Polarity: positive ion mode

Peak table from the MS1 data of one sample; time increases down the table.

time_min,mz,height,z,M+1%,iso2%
18.00,453.770,2.5e1,-,-,-
18.00,232.953,1.9e1,-,-,-
18.01,165.447,6.1e1,-,-,-
18.01,134.472,2.1e1,-,-,-
18.01,206.431,1.9e1,-,-,-
18.01,148.471,1.1e1,-,-,-
18.02,455.766,2.7e1,-,-,-
18.02,133.971,2.3e1,-,-,-
18.02,603.668,1.9e1,-,-,-
18.02,186.427,1.5e1,-,-,-
18.02,176.968,1.4e1,-,-,-
18.02,474.762,1.2e1,-,-,-
18.02,442.752,1.0e1,-,-,-
18.03,210.924,4.7e1,-,-,-
18.03,304.890,3.3e1,-,-,-
18.03,486.758,2.5e1,-,-,-
18.03,294.857,1.6e1,-,-,-
18.03,351.863,1.5e1,-,-,-
18.03,186.421,1.4e1,-,-,-
18.03,209.916,1.1e1,-,-,-
18.03,222.916,1.0e1,-,-,-
18.04,410.771,3.4e1,-,-,-
18.04,300.902,2.4e1,-,-,-
18.04,579.680,2.2e1,-,-,-
18.04,173.948,1.4e1,-,-,-
18.04,556.691,1.3e1,-,-,-
18.04,194.921,1.3e1,-,-,-
18.05,185.917,2.8e1,-,-,-
18.05,137.987,2.1e1,-,-,-
18.05,412.762,1.8e1,-,-,-
18.05,160.970,1.5e1,-,-,-
18.05,211.922,1.2e1,-,-,-
18.05,108.961,1.1e1,-,-,-
18.05,115.968,4.8e1,-,-,-
18.05,103.956,1.3e1,-,-,-
18.05,340.844,1.1e1,-,-,-
18.05,699.610,1.1e1,-,-,-
18.05,681.576,1.0e1,-,-,-
18.06,117.963,1.4e1,-,-,-
18.08,144.936,2.0e1,-,-,-
